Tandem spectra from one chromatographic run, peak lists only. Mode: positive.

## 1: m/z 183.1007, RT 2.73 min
{"mz": [93.0682, 95.0477, 123.0414, 125.0626, 138.0975, 141.9599, 155.1019, 165.0930, 167.1033, 183.1007],
 "rel_int": [150, 210, 155, 166, 159, 136, 183, 290, 153, 999]}

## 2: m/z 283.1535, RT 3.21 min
{"mz": [95.0491, 99.0452, 127.0785, 131.0806, 137.0925, 165.0883, 265.1390, 265.2284, 267.1611, 283.1515],
 "rel_int": [127, 97, 144, 109, 118, 105, 161, 85, 175, 999]}

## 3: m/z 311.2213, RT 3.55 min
{"mz": [99.0454, 107.0909, 125.0970, 133.1034, 135.0802, 189.1292, 211.1753, 295.1541, 309.2025, 311.2242],
 "rel_int": [527, 468, 659, 607, 496, 480, 971, 512, 599, 999]}

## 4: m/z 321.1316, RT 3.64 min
{"mz": [95.0846, 155.8725, 163.0766, 166.0806, 189.1114, 227.1332, 227.1812, 249.1493, 273.2144, 321.1309],
 "rel_int": [85, 84, 110, 94, 128, 142, 90, 94, 83, 999]}

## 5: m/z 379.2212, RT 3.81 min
{"mz": [137.0964, 183.0985, 195.0998, 212.1286, 245.1426, 246.1391, 317.1733, 345.2231, 377.2092, 379.2240],
 "rel_int": [260, 205, 242, 195, 342, 262, 201, 285, 227, 999]}

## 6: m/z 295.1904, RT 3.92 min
{"mz": [109.1206, 149.1337, 165.0907, 191.1084, 209.1150, 275.2047, 276.1961, 277.1762, 277.2079, 295.1911],
 "rel_int": [348, 399, 410, 428, 812, 571, 432, 476, 538, 999]}

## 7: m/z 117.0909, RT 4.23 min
{"mz": [116.0693, 116.1064, 117.0163, 117.0698, 117.0913],
 "rel_int": [999, 595, 468, 510, 744]}

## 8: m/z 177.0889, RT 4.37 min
{"mz": [97.9889, 116.9735, 117.0358, 139.0242, 147.0640, 147.1002, 159.1028, 161.0953, 165.0220, 177.0904],
 "rel_int": [319, 595, 468, 489, 712, 574, 744, 680, 595, 999]}

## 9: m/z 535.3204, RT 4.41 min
{"mz": [189.0883, 223.1386, 227.1335, 261.1095, 498.2778, 517.3163, 519.3186, 532.3455, 533.2996, 535.3214],
 "rel_int": [102, 111, 152, 105, 113, 122, 103, 105, 361, 999]}

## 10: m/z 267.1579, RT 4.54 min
{"mz": [77.9228, 99.0762, 127.0745, 137.0346, 185.1324, 209.0802, 223.0955, 251.1640, 251.1951, 267.1576],
 "rel_int": [154, 182, 141, 126, 126, 156, 153, 171, 194, 999]}

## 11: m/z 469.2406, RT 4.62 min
{"mz": [233.0757, 261.1085, 261.1504, 262.1137, 349.1767, 451.2578, 453.2807, 467.2255, 467.2581, 469.2389],
 "rel_int": [281, 999, 93, 150, 104, 95, 143, 155, 159, 208]}

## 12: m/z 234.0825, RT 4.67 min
{"mz": [93.0679, 101.0606, 103.0285, 138.0625, 143.0847, 189.1698, 193.1195, 215.1721, 217.1819, 234.0820],
 "rel_int": [159, 166, 219, 197, 183, 200, 226, 171, 207, 999]}

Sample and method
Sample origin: Homo sapiens
Mass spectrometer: maXis
Preparation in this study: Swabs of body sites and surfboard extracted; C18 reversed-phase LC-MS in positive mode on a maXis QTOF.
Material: skin swab: Mouth
Method: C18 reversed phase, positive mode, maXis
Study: Surferbiome Ireland
